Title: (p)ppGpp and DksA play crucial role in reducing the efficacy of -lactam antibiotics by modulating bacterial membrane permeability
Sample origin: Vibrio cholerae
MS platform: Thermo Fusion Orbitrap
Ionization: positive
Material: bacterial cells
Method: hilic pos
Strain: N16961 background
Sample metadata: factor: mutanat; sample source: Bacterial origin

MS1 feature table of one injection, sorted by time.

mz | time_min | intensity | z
771.8609 | 4.94 | 6.1e3 | -
316.0890 | 4.94 | 5.3e3 | -
778.8131 | 4.94 | 5.0e3 | -
227.0429 | 4.97 | 2.9e4 | -
342.1521 | 4.97 | 2.0e4 | -
615.4040 | 4.97 | 2.0e4 | 1
474.2683 | 4.97 | 9.2e3 | -
421.3175 | 4.97 | 6.9e3 | -
315.1916 | 4.97 | 6.8e3 | -
362.0090 | 4.97 | 6.4e3 | -
353.1474 | 4.97 | 6.0e3 | -
756.9230 | 4.97 | 5.9e3 | -
184.0717 | 4.97 | 4.8e3 | -
394.3468 | 4.97 | 4.7e3 | -
414.2153 | 5.00 | 3.6e4 | 1
198.0873 | 5.00 | 3.6e4 | -
258.1701 | 5.00 | 6.7e3 | -
282.2793 | 5.00 | 6.1e3 | -
227.1755 | 5.00 | 5.4e3 | -
331.1978 | 5.03 | 6.5e3 | -
517.1432 | 5.06 | 3.4e4 | -
235.1540 | 5.06 | 2.1e4 | -
243.1830 | 5.06 | 1.8e4 | -
146.1176 | 5.06 | 1.4e4 | -
555.0992 | 5.06 | 1.1e4 | -
929.3137 | 5.06 | 5.5e3 | -
513.5724 | 5.06 | 4.7e3 | -
166.1227 | 5.09 | 3.7e4 | -
340.7460 | 5.09 | 3.7e4 | -
246.7840 | 5.09 | 2.5e4 | -
408.6261 | 5.09 | 1.8e4 | -
274.2741 | 5.09 | 1.3e4 | -
189.8900 | 5.09 | 1.1e4 | -
694.3741 | 5.09 | 8.9e3 | -
450.6106 | 5.09 | 6.1e3 | -
217.1071 | 5.09 | 5.8e3 | -
654.4113 | 5.09 | 5.2e3 | -
524.5181 | 5.09 | 4.7e3 | -
304.2999 | 5.12 | 5.4e4 | 1
470.5792 | 5.12 | 2.9e4 | -
486.5532 | 5.12 | 2.3e4 | -
488.5506 | 5.12 | 1.6e4 | -
332.3313 | 5.12 | 1.4e4 | -
378.6752 | 5.12 | 1.3e4 | -
398.6440 | 5.12 | 1.2e4 | -
482.5587 | 5.12 | 1.1e4 | -
738.5278 | 5.12 | 8.6e3 | -
122.0965 | 5.12 | 7.8e3 | -
376.6781 | 5.12 | 7.6e3 | -
602.4706 | 5.12 | 7.4e3 | -
172.8514 | 5.12 | 7.3e3 | -
540.5173 | 5.12 | 6.8e3 | -
887.4548 | 5.12 | 6.7e3 | -
131.0816 | 5.12 | 5.8e3 | -
191.1040 | 5.12 | 5.5e3 | -
504.5492 | 5.12 | 5.3e3 | -
178.1227 | 5.12 | 5.1e3 | -
850.5513 | 5.12 | 4.6e3 | -
412.6207 | 5.15 | 3.1e4 | -
396.6466 | 5.15 | 3.1e4 | -
394.6493 | 5.15 | 3.1e4 | -
244.7869 | 5.15 | 2.8e4 | -
205.1183 | 5.15 | 2.1e4 | -
96.9219 | 5.15 | 2.0e4 | -
392.6519 | 5.15 | 1.8e4 | -
414.6180 | 5.15 | 1.5e4 | -
100.1122 | 5.15 | 1.4e4 | -
546.5091 | 5.15 | 1.3e4 | -
528.5377 | 5.15 | 1.2e4 | -
380.6725 | 5.15 | 1.1e4 | -
283.2246 | 5.15 | 8.8e3 | -
526.5406 | 5.15 | 8.6e3 | -
296.7286 | 5.15 | 8.0e3 | -
448.5883 | 5.15 | 7.6e3 | -
421.6684 | 5.15 | 7.6e3 | -
306.7400 | 5.15 | 7.1e3 | -
600.4728 | 5.15 | 7.0e3 | -
564.4808 | 5.15 | 6.2e3 | -
522.5208 | 5.15 | 6.2e3 | -
389.0950 | 5.15 | 6.0e3 | -
676.4031 | 5.15 | 5.9e3 | -
910.3812 | 5.15 | 5.7e3 | -
678.4002 | 5.15 | 5.6e3 | -
430.6168 | 5.15 | 5.5e3 | -
356.6845 | 5.15 | 5.5e3 | -
556.4912 | 5.15 | 5.4e3 | -
848.5538 | 5.15 | 5.0e3 | -
334.6934 | 5.18 | 3.8e4 | -
410.6233 | 5.18 | 3.2e4 | -
115.0867 | 5.18 | 3.1e4 | -
286.1762 | 5.18 | 1.7e4 | -
542.5144 | 5.18 | 1.5e4 | -
620.4417 | 5.18 | 1.2e4 | -
222.7961 | 5.18 | 1.1e4 | -
616.4472 | 5.18 | 9.3e3 | -
374.6557 | 5.18 | 8.6e3 | -
908.3845 | 5.18 | 7.1e3 | -
604.4678 | 5.18 | 7.0e3 | -
906.3866 | 5.18 | 6.6e3 | -
690.3797 | 5.18 | 6.0e3 | -
889.4518 | 5.18 | 5.7e3 | -
432.6140 | 5.18 | 5.4e3 | -
236.1572 | 5.18 | 5.3e3 | -
768.3068 | 5.18 | 4.7e3 | -
219.1340 | 5.21 | 1.8e4 | -
159.1128 | 5.21 | 1.4e4 | -
298.7258 | 5.21 | 1.2e4 | -
166.1074 | 5.21 | 9.4e3 | -
191.8871 | 5.21 | 8.7e3 | -
446.5910 | 5.21 | 8.4e3 | -
134.1176 | 5.21 | 8.4e3 | -
548.5065 | 5.21 | 8.1e3 | -
282.7519 | 5.21 | 5.4e3 | -
229.1547 | 5.24 | 5.5e4 | -
182.0578 | 5.24 | 1.1e4 | -
202.1550 | 5.24 | 1.1e4 | -
226.1914 | 5.24 | 8.9e3 | -
222.9405 | 5.24 | 7.8e3 | -
192.1747 | 5.24 | 7.2e3 | -
300.1919 | 5.24 | 6.3e3 | -
99.0806 | 5.24 | 5.7e3 | -
416.6155 | 5.24 | 5.1e3 | -
176.1394 | 5.27 | 6.2e4 | -
396.9022 | 5.27 | 3.1e4 | -
306.9956 | 5.27 | 3.1e4 | -
481.4001 | 5.27 | 2.8e4 | 1
470.8346 | 5.27 | 2.3e4 | -
269.0397 | 5.27 | 2.2e4 | -
398.8996 | 5.27 | 1.9e4 | -
380.9281 | 5.27 | 1.8e4 | -
454.8608 | 5.27 | 1.7e4 | -
546.7644 | 5.27 | 1.6e4 | -
117.1387 | 5.27 | 1.6e4 | -
530.7907 | 5.27 | 1.3e4 | -
456.8581 | 5.27 | 1.2e4 | -
324.9677 | 5.27 | 1.2e4 | -
169.1336 | 5.27 | 1.0e4 | -
544.7673 | 5.27 | 8.8e3 | -
260.1605 | 5.27 | 8.7e3 | -
140.0683 | 5.27 | 6.2e3 | -
186.1601 | 5.30 | 2.5e4 | -
148.0427 | 5.30 | 2.4e4 | -
172.1696 | 5.30 | 2.2e4 | -
102.0373 | 5.30 | 2.2e4 | -
233.1497 | 5.30 | 2.1e4 | -
156.9840 | 5.30 | 1.2e4 | -
372.6584 | 5.30 | 1.1e4 | -
104.0530 | 5.30 | 1.1e4 | -
780.8104 | 5.30 | 7.8e3 | -
300.7231 | 5.30 | 6.2e3 | -
927.3161 | 5.30 | 5.6e3 | -
656.4085 | 5.30 | 5.1e3 | -
133.0319 | 5.33 | 3.8e4 | -
302.7456 | 5.33 | 6.9e3 | -
520.5237 | 5.33 | 6.8e3 | -
225.9702 | 5.33 | 6.2e3 | -
435.6451 | 5.33 | 5.5e3 | -
582.4765 | 5.33 | 5.5e3 | -
282.7481 | 5.33 | 4.9e3 | -
484.5559 | 5.36 | 2.3e4 | -
544.5117 | 5.36 | 1.7e4 | -
152.1071 | 5.36 | 9.7e3 | -
506.5463 | 5.36 | 6.1e3 | -
450.5855 | 5.36 | 5.1e3 | -
436.2543 | 5.36 | 5.0e3 | -
99.1169 | 5.36 | 4.8e3 | -
120.0478 | 5.36 | 4.6e3 | -
162.0761 | 5.39 | 5.4e4 | -
300.2779 | 5.39 | 3.8e4 | -
320.7167 | 5.39 | 3.7e4 | -
468.5819 | 5.39 | 2.7e4 | -
384.1533 | 5.39 | 1.3e4 | -
306.8342 | 5.39 | 1.2e4 | -
380.7668 | 5.39 | 9.2e3 | -
169.0374 | 5.39 | 7.4e3 | -
266.7531 | 5.39 | 6.6e3 | -
580.4790 | 5.39 | 6.5e3 | -
130.0499 | 5.39 | 6.5e3 | -
590.5850 | 5.39 | 4.7e3 | -
360.2130 | 5.42 | 4.3e4 | 1
194.9457 | 5.42 | 1.2e4 | -
268.8783 | 5.42 | 1.2e4 | -
232.9016 | 5.42 | 1.2e4 | -
216.9276 | 5.42 | 1.1e4 | -
290.8603 | 5.42 | 8.9e3 | -
283.1653 | 5.42 | 8.4e3 | -
530.5352 | 5.42 | 8.0e3 | -
364.7928 | 5.42 | 7.7e3 | -
398.1688 | 5.42 | 7.6e3 | -
278.1962 | 5.42 | 7.2e3 | -
382.7641 | 5.42 | 6.8e3 | -
301.1759 | 5.42 | 6.7e3 | -
632.4211 | 5.42 | 5.9e3 | -
188.1282 | 5.42 | 5.8e3 | -
158.9811 | 5.42 | 5.4e3 | -
513.5724 | 5.42 | 5.1e3 | -
696.3712 | 5.42 | 5.0e3 | -
472.5765 | 5.45 | 1.8e4 | -
136.1050 | 5.45 | 7.0e3 | -
511.5749 | 5.45 | 6.2e3 | -
497.5983 | 5.45 | 5.7e3 | -
406.1114 | 5.45 | 4.9e3 | -
680.3971 | 5.45 | 4.6e3 | -
138.0550 | 5.48 | 4.3e4 | -
199.1805 | 5.48 | 4.1e4 | 1
246.0972 | 5.48 | 2.3e4 | -
479.1873 | 5.48 | 1.9e4 | -
284.0531 | 5.48 | 1.5e4 | -
118.1227 | 5.48 | 9.8e3 | -
593.3661 | 5.48 | 7.1e3 | -
115.0755 | 5.48 | 6.8e3 | -
322.7703 | 5.48 | 5.7e3 | -
263.2491 | 5.48 | 5.4e3 | -
123.0918 | 5.48 | 4.7e3 | -
302.1962 | 5.51 | 4.6e4 | -
148.0969 | 5.51 | 4.0e4 | -
277.0619 | 5.51 | 3.7e4 | -
152.0567 | 5.51 | 2.6e4 | -
148.0605 | 5.51 | 1.6e4 | -
170.0965 | 5.51 | 5.1e3 | -
376.2595 | 5.54 | 6.4e4 | -
262.9719 | 5.54 | 5.2e4 | -
274.2741 | 5.54 | 5.0e4 | -
453.1675 | 5.54 | 5.0e4 | -
415.2116 | 5.54 | 3.8e4 | 1
332.3313 | 5.54 | 3.5e4 | -
300.9278 | 5.54 | 3.3e4 | -
374.8604 | 5.54 | 2.5e4 | -
284.9539 | 5.54 | 2.2e4 | -
193.9981 | 5.54 | 2.0e4 | -
358.8864 | 5.54 | 1.9e4 | -
286.1761 | 5.54 | 1.6e4 | -
246.9979 | 5.54 | 1.6e4 | -
432.8191 | 5.54 | 1.5e4 | -
376.8580 | 5.54 | 1.4e4 | -
206.0668 | 5.54 | 1.1e4 | -
198.0873 | 5.54 | 9.2e3 | -
290.2690 | 5.54 | 9.0e3 | -
722.5093 | 5.54 | 7.1e3 | -
553.3689 | 5.54 | 5.6e3 | -
571.5310 | 5.54 | 4.8e3 | -
129.1023 | 5.57 | 4.0e4 | -
206.0482 | 5.57 | 3.7e4 | -
215.1390 | 5.57 | 3.5e4 | -
94.0653 | 5.57 | 2.0e4 | -
202.1438 | 5.57 | 1.6e4 | -
203.0217 | 5.57 | 1.2e4 | -
119.0162 | 5.57 | 9.9e3 | -
525.2808 | 5.57 | 6.2e3 | -
293.1748 | 5.57 | 6.1e3 | -
178.0241 | 5.57 | 5.5e3 | -
708.3509 | 5.57 | 5.3e3 | -
136.0758 | 5.60 | 2.4e4 | -
268.1656 | 5.60 | 2.2e4 | -
272.2465 | 5.60 | 2.1e4 | -
340.2708 | 5.60 | 2.1e4 | -
165.0546 | 5.60 | 2.1e4 | -
338.9814 | 5.60 | 1.9e4 | -
244.1656 | 5.60 | 1.8e4 | -
148.0394 | 5.60 | 8.6e3 | -
223.1190 | 5.60 | 7.4e3 | -
199.1077 | 5.60 | 6.9e3 | -
310.2600 | 5.60 | 5.9e3 | -
185.9952 | 5.60 | 4.9e3 | -
600.4734 | 5.60 | 4.8e3 | -
351.3300 | 5.60 | 4.8e3 | -
167.0485 | 5.62 | 1.5e4 | -
162.1125 | 5.62 | 1.1e4 | -
175.1441 | 5.62 | 9.9e3 | -
175.1329 | 5.62 | 9.3e3 | -
284.2948 | 5.62 | 5.9e3 | -
416.6155 | 5.62 | 5.0e3 | -
70.0653 | 5.65 | 4.0e4 | -
322.9696 | 5.65 | 3.6e4 | -
285.0136 | 5.65 | 3.4e4 | -
191.9824 | 5.65 | 2.2e4 | -
99.0918 | 5.65 | 2.0e4 | -
216.2264 | 5.65 | 1.8e4 | -
329.1642 | 5.65 | 1.7e4 | -
289.1412 | 5.65 | 1.5e4 | -
306.9956 | 5.65 | 1.4e4 | -
130.0863 | 5.65 | 1.4e4 | -
396.9023 | 5.65 | 1.2e4 | -
220.1543 | 5.65 | 1.1e4 | -
316.2728 | 5.65 | 9.1e3 | -
84.0809 | 5.65 | 8.0e3 | -
97.9915 | 5.65 | 6.0e3 | -
159.1129 | 5.68 | 2.5e4 | -
98.9755 | 5.68 | 2.0e4 | -
124.0244 | 5.68 | 1.7e4 | -
204.1594 | 5.68 | 1.7e4 | -
184.0455 | 5.68 | 1.4e4 | -
180.9784 | 5.68 | 1.4e4 | -
199.0390 | 5.68 | 1.3e4 | -
174.1489 | 5.68 | 1.2e4 | -
304.7428 | 5.68 | 9.8e3 | -
302.7507 | 5.68 | 7.8e3 | -
166.0542 | 5.68 | 7.5e3 | -
323.2987 | 5.68 | 7.1e3 | -
227.1755 | 5.68 | 6.9e3 | -
226.8208 | 5.68 | 6.9e3 | -
176.0230 | 5.68 | 4.9e3 | -
421.6682 | 5.68 | 4.8e3 | -
122.9246 | 5.71 | 2.4e4 | -
296.0295 | 5.71 | 2.2e4 | -
227.2230 | 5.71 | 1.6e4 | -
278.9555 | 5.71 | 1.2e4 | -
224.7931 | 5.71 | 1.2e4 | -
183.0615 | 5.71 | 1.2e4 | -
316.9203 | 5.71 | 1.1e4 | -
332.8943 | 5.71 | 1.0e4 | -
154.0050 | 5.71 | 1.0e4 | -
316.7274 | 5.71 | 1.0e4 | -
79.9898 | 5.71 | 9.2e3 | -
262.2013 | 5.71 | 8.0e3 | -
220.9016 | 5.71 | 7.7e3 | -
300.7534 | 5.71 | 7.7e3 | -
344.8176 | 5.71 | 7.5e3 | -
921.8415 | 5.71 | 7.4e3 | -
289.2374 | 5.71 | 6.6e3 | -
172.9079 | 5.71 | 6.4e3 | -
297.9912 | 5.71 | 6.0e3 | -
320.7731 | 5.71 | 5.9e3 | -
376.6835 | 5.71 | 5.8e3 | -
268.8314 | 5.71 | 5.7e3 | -
384.6964 | 5.71 | 5.4e3 | -
184.1808 | 5.71 | 5.3e3 | -
186.1489 | 5.71 | 5.1e3 | -
220.0639 | 5.71 | 5.0e3 | -
200.9967 | 5.71 | 4.8e3 | -
217.1071 | 5.71 | 4.6e3 | -
294.9294 | 5.74 | 3.8e4 | -
228.1707 | 5.74 | 3.4e4 | -
86.0966 | 5.74 | 2.2e4 | -
213.2074 | 5.74 | 1.7e4 | -
199.0012 | 5.74 | 1.2e4 | -
158.0925 | 5.74 | 1.2e4 | -
246.0973 | 5.74 | 9.3e3 | -
185.0214 | 5.74 | 7.8e3 | -
368.8621 | 5.74 | 7.8e3 | -
177.0071 | 5.74 | 5.4e3 | -
160.1809 | 5.74 | 5.3e3 | -
214.9629 | 5.74 | 5.1e3 | -
269.2112 | 5.74 | 4.8e3 | -
218.9433 | 5.77 | 4.4e4 | -
146.1652 | 5.77 | 2.6e4 | -
120.9663 | 5.77 | 2.5e4 | -
262.9719 | 5.77 | 2.2e4 | -
300.9279 | 5.77 | 1.9e4 | -
174.1277 | 5.77 | 1.1e4 | -
246.8405 | 5.77 | 1.0e4 | -
104.9924 | 5.77 | 9.1e3 | -
213.9345 | 5.77 | 8.4e3 | -
112.9785 | 5.77 | 8.2e3 | -
143.9949 | 5.77 | 7.0e3 | -
388.9206 | 5.77 | 6.7e3 | -
228.8181 | 5.77 | 5.3e3 | -
263.0697 | 5.80 | 5.7e4 | -
196.9524 | 5.80 | 4.4e4 | -
94.9297 | 5.80 | 4.2e4 | -
142.0350 | 5.80 | 2.7e4 | -
236.9153 | 5.80 | 1.8e4 | -
206.0482 | 5.80 | 1.7e4 | -
278.9519 | 5.80 | 1.6e4 | -
270.8850 | 5.80 | 1.0e4 | -
129.1387 | 5.80 | 9.9e3 | -
98.9190 | 5.80 | 7.7e3 | -
535.2806 | 5.80 | 7.6e3 | -
168.8622 | 5.80 | 6.8e3 | -
96.9278 | 5.80 | 6.5e3 | -
611.1848 | 5.80 | 5.9e3 | -
158.9965 | 5.80 | 5.8e3 | -
116.9860 | 5.80 | 5.6e3 | -
400.6705 | 5.80 | 5.4e3 | -
315.2122 | 5.80 | 5.3e3 | -
324.7406 | 5.80 | 5.0e3 | -
273.1673 | 5.80 | 5.0e3 | -
255.2431 | 5.80 | 4.9e3 | -
382.6990 | 5.80 | 4.8e3 | -
326.7378 | 5.80 | 4.7e3 | -
160.9014 | 5.83 | 3.1e4 | -
229.1547 | 5.83 | 2.0e4 | -
314.9880 | 5.83 | 1.7e4 | -
289.9231 | 5.83 | 1.4e4 | -
242.7948 | 5.83 | 1.3e4 | -
363.8555 | 5.83 | 9.5e3 | -
650.0996 | 5.83 | 9.5e3 | -
273.9491 | 5.83 | 8.0e3 | -
362.1922 | 5.83 | 7.5e3 | -
218.0336 | 5.83 | 6.3e3 | -
264.1806 | 5.83 | 6.2e3 | -
262.9121 | 5.83 | 5.4e3 | -
146.0812 | 5.83 | 5.3e3 | -
251.9672 | 5.86 | 3.2e4 | -
236.1493 | 5.86 | 3.1e4 | -
141.1135 | 5.86 | 2.9e4 | -
209.1284 | 5.86 | 1.9e4 | -
260.1857 | 5.86 | 1.2e4 | -
199.1918 | 5.86 | 1.2e4 | -
354.0789 | 5.86 | 1.1e4 | -
